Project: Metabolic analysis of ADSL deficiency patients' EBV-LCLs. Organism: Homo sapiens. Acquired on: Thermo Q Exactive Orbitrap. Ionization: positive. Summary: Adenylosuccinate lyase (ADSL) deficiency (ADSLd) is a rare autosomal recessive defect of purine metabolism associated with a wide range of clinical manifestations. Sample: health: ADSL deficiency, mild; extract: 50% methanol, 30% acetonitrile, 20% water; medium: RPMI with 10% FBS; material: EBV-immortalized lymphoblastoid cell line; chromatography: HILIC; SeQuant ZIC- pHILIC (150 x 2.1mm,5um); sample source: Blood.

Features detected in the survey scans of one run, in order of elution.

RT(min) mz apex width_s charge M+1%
21.30 284.186 1.0e5 34 - -
21.30 249.149 1.0e5 27 - -
21.30 209.165 8.9e4 22 - -
21.30 172.170 8.5e4 23 - -
21.30 230.175 8.0e4 60 - -
21.30 264.253 7.9e4 25 - -
21.32 350.326 3.5e5 14 1 28
21.32 288.253 2.5e5 18 - -
21.32 218.110 1.6e5 108 - -
21.32 336.311 1.4e5 14 - -
21.32 139.050 1.4e5 24 - -
21.32 237.185 9.3e4 33 - -
21.32 272.186 9.2e4 70 - -
21.32 238.180 8.7e4 36 - -
21.32 310.201 8.3e4 27 - -
21.32 212.149 8.1e4 24 - -
21.32 187.097 7.8e4 71 - -
21.32 333.206 7.4e4 14 - -
21.34 181.122 1.8e5 52 - -
21.34 261.242 9.0e4 39 - -
21.34 268.191 8.4e4 56 - -
21.34 168.102 8.3e4 121 - -
21.34 340.212 7.9e4 33 - -
21.34 139.112 7.2e4 36 - -
21.36 98.984 5.2e5 24 - -
21.36 364.342 2.3e5 14 - -
21.36 212.104 2.0e5 175 - -
21.36 224.164 1.2e5 31 - -
21.36 99.067 9.1e4 107 - -
21.36 226.144 7.6e4 94 - -
21.38 301.141 1.3e5 18 - -
21.38 233.154 1.1e5 28 - -
21.38 290.186 8.4e4 32 - -
21.38 316.285 8.4e4 13 - -
21.38 165.091 8.4e4 27 - -
21.38 192.138 8.1e4 74 - -
21.38 283.154 7.7e4 91 - -
21.38 256.154 7.5e4 78 - -
21.38 227.175 7.2e4 13 - -
21.40 360.047 1.8e5 139 - -
21.40 208.170 1.7e5 22 - -
21.40 205.086 1.4e5 29 - -
21.40 306.300 1.4e5 19 - -
21.40 195.138 9.2e4 57 - -
21.40 223.169 7.6e4 78 - -
21.40 111.080 7.4e4 85 - -
21.40 211.108 7.2e4 140 - -
21.43 279.159 8.7e5 46 1 19
21.43 164.107 9.7e4 29 - -
21.43 292.285 8.6e4 23 - -
21.43 138.091 8.5e4 163 - -
21.43 226.180 8.3e4 94 - -
21.43 537.166 7.2e4 18 - -
21.45 175.108 9.9e4 161 - -
21.45 254.139 7.6e4 48 - -
21.45 244.191 7.4e4 85 - -
21.45 332.279 7.1e4 11 - -
21.47 200.201 1.5e5 27 - -
21.47 272.258 8.4e4 14 - -
21.51 169.086 8.9e4 117 - -
21.53 202.180 3.9e5 79 - -
21.53 220.170 1.7e5 20 - -
21.53 85.051 1.6e5 59 - -
21.53 130.967 1.0e5 224 - -
21.53 150.091 7.2e4 24 - -
21.55 247.180 9.1e4 18 - -
21.60 139.050 1.4e5 10 - -
21.60 375.138 8.8e4 17 - -
21.62 255.159 7.8e4 18 - -
21.64 168.069 8.9e4 25 - -
21.64 289.252 8.0e4 20 - -
21.64 214.107 7.7e4 112 - -
21.66 139.123 1.0e5 34 - -
21.66 269.111 8.1e4 15 - -
21.68 98.984 4.2e5 5 - -
21.68 189.997 7.6e4 106 - -
21.70 250.988 2.0e5 46 - -
21.70 247.129 9.8e4 121 - -
21.74 239.128 1.0e5 122 - -
21.74 208.128 7.6e4 14 - -
21.77 181.170 2.1e5 19 - -
21.81 288.290 1.1e5 32 - -
21.85 89.060 8.7e4 189 - -
21.85 195.186 8.5e4 19 - -
21.87 139.050 1.3e5 24 - -
21.87 414.850 8.5e4 174 - -
21.89 123.081 7.5e4 19 - -
21.94 186.912 8.9e4 129 - -
22.06 151.033 8.0e5 38 - -
22.15 680.480 1.1e5 73 - -
22.23 292.908 8.7e4 171 - -
22.34 167.082 1.3e5 111 - -
22.38 98.984 3.7e5 13 - -
22.49 144.988 7.3e4 13 - -
22.55 98.984 3.4e5 9 - -
22.55 212.087 1.1e5 26 - -
22.72 98.984 4.0e5 17 - -
22.94 212.087 1.0e5 46 - -
22.96 212.085 1.2e5 60 - -
22.98 98.984 3.8e5 14 - -
